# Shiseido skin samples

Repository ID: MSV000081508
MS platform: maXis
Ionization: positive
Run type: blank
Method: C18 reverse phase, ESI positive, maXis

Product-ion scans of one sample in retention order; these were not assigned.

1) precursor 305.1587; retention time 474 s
m/z (Th)	int
121.067	0.15
133.070	0.14
169.116	0.03
201.102	0.09
274.201	0.13
283.913	0.03
305.162	1.00

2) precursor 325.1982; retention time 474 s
m/z (Th)	int
95.025	0.03
98.970	0.14
274.193	0.16
301.187	0.16
307.195	0.17
310.208	0.16
325.196	1.00

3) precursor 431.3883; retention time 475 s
m/z (Th)	int
159.118	0.18
177.121	0.21
187.146	0.18
205.167	0.16
212.086	0.27
214.169	0.16
226.962	0.20
229.054	0.20
247.239	0.20
277.098	0.19
278.899	0.18
282.882	0.20
301.355	0.16
395.368	0.72
411.352	0.18
413.388	1.00
413.445	0.16
429.304	0.29

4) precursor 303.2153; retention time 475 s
m/z (Th)	int
98.987	1.00
173.129	0.53
224.058	0.15
239.043	0.76
254.025	0.56
282.911	0.48
284.817	0.35
292.171	0.49

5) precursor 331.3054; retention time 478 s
m/z (Th)	int
171.979	1.00
218.041	0.70
279.090	0.86
313.286	0.97

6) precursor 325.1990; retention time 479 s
m/z (Th)	int
98.980	0.43
109.096	0.31
110.104	0.22
123.074	0.34
134.997	0.38
153.005	0.22
158.012	0.62
159.009	0.27
171.983	0.25
181.027	0.27
195.173	0.19
199.145	0.18
247.163	0.18
295.250	0.21
303.080	0.27
303.196	0.33
308.915	0.18
325.201	1.00

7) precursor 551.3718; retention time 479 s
m/z (Th)	int
115.961	0.06
125.053	0.11
184.964	0.06
189.170	0.11
221.194	0.06
273.194	0.06
299.354	0.07
325.318	0.09
364.268	0.07
369.204	0.07
398.823	0.09
421.337	0.06
529.487	0.06
534.787	0.06
537.003	0.06
549.375	0.08
549.531	0.06
551.377	1.00

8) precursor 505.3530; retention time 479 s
m/z (Th)	int
135.968	0.36
147.045	0.97
203.195	0.33
205.087	0.28
247.098	0.44
279.125	0.15
299.923	0.21
318.204	0.26
338.326	0.23
365.135	0.17
371.254	0.25
390.855	0.10
393.296	0.15
420.812	0.16
438.840	0.17
503.320	1.00
503.365	0.23
505.358	0.25

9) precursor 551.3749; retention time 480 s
m/z (Th)	int
149.109	0.13
177.129	0.22
183.071	0.18
191.003	0.10
240.184	0.11
318.178	0.15
324.823	0.11
340.014	0.11
371.235	0.13
423.380	0.11
491.337	0.12
509.359	0.11
518.308	0.15
523.954	0.14
537.000	0.46
549.363	0.14
549.378	0.17
551.370	1.00

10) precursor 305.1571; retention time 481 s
m/z (Th)	int
159.114	0.18
192.154	0.04
270.321	0.05
305.159	1.00

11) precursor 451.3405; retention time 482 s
m/z (Th)	int
209.078	0.11
267.272	0.10
294.088	0.02
301.883	0.10
347.249	0.13
384.970	0.06
385.859	0.08
388.919	0.02
395.317	0.16
412.036	0.02
448.338	0.04
449.329	0.49
451.337	1.00

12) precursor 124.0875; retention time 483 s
m/z (Th)	int
123.088	0.10
124.039	0.17
124.087	1.00
